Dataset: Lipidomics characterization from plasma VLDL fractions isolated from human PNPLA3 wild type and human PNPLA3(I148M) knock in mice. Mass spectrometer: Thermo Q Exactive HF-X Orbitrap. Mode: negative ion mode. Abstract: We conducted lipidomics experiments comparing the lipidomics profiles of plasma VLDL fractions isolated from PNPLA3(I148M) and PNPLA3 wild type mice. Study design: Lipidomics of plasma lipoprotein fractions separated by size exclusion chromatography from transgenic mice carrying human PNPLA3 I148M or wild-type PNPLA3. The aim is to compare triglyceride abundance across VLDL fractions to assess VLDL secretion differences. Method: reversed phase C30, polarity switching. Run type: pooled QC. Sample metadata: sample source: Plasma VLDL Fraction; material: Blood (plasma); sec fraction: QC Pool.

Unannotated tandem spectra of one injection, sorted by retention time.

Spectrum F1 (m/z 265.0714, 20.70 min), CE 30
    112.985 999
    223.998 320
    132.879 241
    229.094 223
    170.947 194
    113.035 158
    224.012 150
    129.013 143
    106.101 102

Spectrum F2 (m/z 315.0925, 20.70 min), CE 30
    112.984 999
    68.994 223

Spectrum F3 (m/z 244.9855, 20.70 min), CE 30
    180.989 999
    118.923 100

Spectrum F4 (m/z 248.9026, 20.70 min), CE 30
    154.973 999
    112.984 779

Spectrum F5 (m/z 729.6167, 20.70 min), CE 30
    221.194 999
    221.207 949
    554.158 295
    316.340 260
    334.336 250
    202.218 250

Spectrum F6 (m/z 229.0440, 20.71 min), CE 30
    112.984 999
    68.994 278
    196.915 38
    115.050 26
    113.034 24

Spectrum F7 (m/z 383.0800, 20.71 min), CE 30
    112.984 999
    68.994 147
    224.869 60
    139.006 31
    313.351 29
    78.005 26
    102.129 25
    78.103 21
    295.043 20
    64.984 20

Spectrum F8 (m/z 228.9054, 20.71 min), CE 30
    112.985 999
    68.995 247
    196.915 33
    228.906 27
    115.050 26
    113.035 25

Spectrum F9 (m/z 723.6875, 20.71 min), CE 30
    93.017 999
    723.685 409
    504.197 137
    245.800 112
    531.908 109
    89.935 94

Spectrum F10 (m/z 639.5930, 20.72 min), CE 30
    93.017 999
    639.592 684
    619.587 89
    224.101 78
    91.021 50
    236.209 48
    218.753 40
    170.049 39
    462.184 38
    444.026 38
    54.913 35
    63.000 34
    183.030 33

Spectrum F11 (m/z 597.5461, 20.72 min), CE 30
    93.017 999
    597.542 901
    220.812 678
    220.827 228
    397.367 144
    112.985 127
    589.384 123
    69.063 108
    85.962 103
    182.018 92

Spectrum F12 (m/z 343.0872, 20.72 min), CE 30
    112.984 999
    68.994 242

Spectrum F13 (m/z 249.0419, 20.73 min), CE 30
    154.973 999
    112.984 877

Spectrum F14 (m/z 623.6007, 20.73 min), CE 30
    623.601 999
    220.745 700
    91.021 364
    75.007 338
    72.992 328
    277.968 209
    537.449 208
    514.058 204
    112.984 200
    282.277 193
    202.821 191
    79.959 186
    135.857 184
    68.886 180
    347.210 178
    145.075 178
    156.953 177
    239.032 175
    219.793 173
    80.026 170
    330.272 168
    62.080 150

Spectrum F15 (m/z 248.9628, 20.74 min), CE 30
    154.973 999
    112.984 741

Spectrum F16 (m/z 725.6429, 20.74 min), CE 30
    112.985 999
    93.017 587
    655.902 439
    536.767 363
    399.656 362
    143.144 327
    59.012 312

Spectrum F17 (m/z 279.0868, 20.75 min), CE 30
    215.115 999
    243.109 761
    128.009 607
    221.054 353
    115.050 142
    187.120 142
    221.067 132
    113.035 101
    118.992 101
    61.987 73
    274.838 73
    165.078 72
    159.099 60

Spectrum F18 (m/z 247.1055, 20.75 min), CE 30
    113.034 999
    223.961 532
    201.099 455
    87.055 228
    103.039 141
    112.985 114
    57.033 103
    59.049 75
    178.949 72
    234.059 62
    201.799 51
    93.017 51
    147.111 50
    52.957 49
    98.134 47
    131.034 47
    63.001 45
    97.966 44
    77.872 42
    54.054 42

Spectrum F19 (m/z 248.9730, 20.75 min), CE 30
    248.973 999
    154.973 20
    112.984 17

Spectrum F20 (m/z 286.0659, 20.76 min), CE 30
    112.984 999
    68.994 213
    217.979 45
    106.985 44
    183.913 28

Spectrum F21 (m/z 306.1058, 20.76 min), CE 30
    61.987 999
    223.251 64
    247.980 25

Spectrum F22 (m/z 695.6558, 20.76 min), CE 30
    93.017 999
    695.655 428
    381.164 101
    366.313 90
    305.353 88
    136.951 87
    303.307 86
    337.970 81
    241.898 78
    65.027 76
    52.081 75
    50.030 74
    269.781 74
    58.035 73

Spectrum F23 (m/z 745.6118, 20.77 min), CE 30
    224.864 999
    601.814 563
    93.974 536
    224.854 531
    616.249 484
    489.797 474
    646.068 458
    725.259 457
    201.858 451
    56.919 376

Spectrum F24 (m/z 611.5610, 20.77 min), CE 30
    93.017 999
    611.561 916
    224.794 65
    591.556 53
    91.021 46
    322.873 42
    203.953 39
    447.415 37
    123.030 36
    294.261 36
    606.384 35
    101.911 33
    93.105 32
    286.981 32
    187.909 31
    301.204 31
    84.883 29
    188.858 28

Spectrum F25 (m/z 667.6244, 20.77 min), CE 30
    93.017 999
    667.624 647
    558.454 81
    58.896 78
    387.398 75
    193.881 70
    349.971 69
    448.671 69
    159.927 69
    204.133 68
    91.021 67
    316.179 66
    60.008 64
    59.972 63
    69.075 60

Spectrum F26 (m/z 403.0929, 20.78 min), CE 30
    115.920 999
    100.932 705
    158.975 691
    222.022 108
    112.985 104
    56.915 29
    103.061 28
    72.891 28
    202.895 26
    51.994 25
    59.050 24

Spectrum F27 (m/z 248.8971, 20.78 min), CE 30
    154.973 999
    112.984 912
    248.899 213

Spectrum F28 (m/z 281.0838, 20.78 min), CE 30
    144.964 999
    186.952 231

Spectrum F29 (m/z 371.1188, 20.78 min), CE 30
    112.984 999
    68.994 254
    315.179 40
    343.174 34
    207.801 32
    310.382 32
    138.158 28

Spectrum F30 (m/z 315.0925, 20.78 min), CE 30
    112.984 999
    68.994 236

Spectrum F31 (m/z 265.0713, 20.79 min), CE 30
    112.985 999
    229.094 402
    224.004 331
    129.013 220
    170.947 183
    132.879 158
    68.995 155
    113.034 128
    173.804 110
    240.868 109
    220.929 107
    160.948 94
    227.966 92
    223.991 91
    129.008 89
    233.949 88
    55.085 88

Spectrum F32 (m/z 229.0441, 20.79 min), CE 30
    112.984 999
    68.995 273
    196.915 51
    115.050 41
    113.034 37
    87.055 30

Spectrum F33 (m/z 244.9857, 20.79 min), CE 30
    180.989 999
    118.923 122
    112.984 30

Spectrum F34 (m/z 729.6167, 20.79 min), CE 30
    98.085 999
    363.074 954
    260.086 870
    120.004 856
    123.037 759
    88.909 758
    286.297 751
    390.799 738
    53.016 616

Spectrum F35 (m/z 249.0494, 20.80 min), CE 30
    154.973 999
    112.984 773

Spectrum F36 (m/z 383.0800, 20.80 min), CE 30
    112.985 999
    68.994 156
    222.239 67
    222.225 48
    349.650 27
    59.013 24
    102.928 24
    63.972 23
    64.055 23
    123.041 21

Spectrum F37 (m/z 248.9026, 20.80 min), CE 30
    154.973 999
    112.984 831

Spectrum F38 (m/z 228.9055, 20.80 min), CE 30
    112.985 999
    68.995 254
    196.915 46
    115.050 41
    113.035 41
    228.906 34
    87.055 30

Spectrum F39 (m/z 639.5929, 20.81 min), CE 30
    93.017 999
    639.592 772
    91.021 134
    224.808 128
    619.586 78
    413.169 70
    191.086 67
    387.172 65
    168.190 61
    138.128 61
    96.897 61
    97.113 59
    133.942 57
    50.035 50

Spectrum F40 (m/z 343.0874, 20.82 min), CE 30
    112.984 999
    68.994 307
    223.096 34

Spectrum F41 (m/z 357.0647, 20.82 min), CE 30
    112.984 999
    68.994 214

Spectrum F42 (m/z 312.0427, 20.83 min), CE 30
    112.984 999
    68.994 154
    223.163 25

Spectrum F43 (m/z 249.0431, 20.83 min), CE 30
    154.973 999
    112.984 751

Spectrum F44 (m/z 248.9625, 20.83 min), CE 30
    154.973 999
    112.984 734

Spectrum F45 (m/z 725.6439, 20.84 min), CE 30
    112.984 999
    93.017 959
    475.128 894
    283.183 887
    587.852 858
    59.016 771
    344.951 744
    190.820 720
    72.898 699
    436.074 686
    419.172 674
    64.916 670
    59.053 668
    59.964 650
    58.965 594
    119.143 580

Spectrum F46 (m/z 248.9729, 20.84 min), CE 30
    248.973 999
    154.973 27
    112.985 24

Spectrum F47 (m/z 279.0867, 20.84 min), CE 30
    215.115 999
    243.110 958
    128.009 627
    115.050 168
    187.119 165
    112.984 88
    78.976 73
    94.913 72
    273.735 67
    98.996 66
    88.978 63
    250.288 62
    89.896 61
    117.841 58

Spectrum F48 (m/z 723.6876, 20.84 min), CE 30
    93.017 999
    220.936 766
    723.689 633
    220.923 240
    324.053 160
    509.997 154
    157.009 123
    646.833 119
    422.966 115
    74.987 113
    102.933 105

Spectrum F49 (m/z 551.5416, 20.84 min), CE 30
    551.541 999
    220.996 583
    59.013 228
    221.011 145
    503.455 87

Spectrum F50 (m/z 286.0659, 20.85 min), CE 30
    112.984 999
    68.994 228
    106.985 71
    217.979 38

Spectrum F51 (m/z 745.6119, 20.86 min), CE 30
    633.356 999
    269.109 954
    309.305 933
    527.360 904
    564.553 871
    93.912 842
    637.116 834
    532.699 829
    163.821 829
    103.103 785
    340.154 784
    143.899 762
    236.821 759
    112.009 713
    100.971 711
    54.982 698
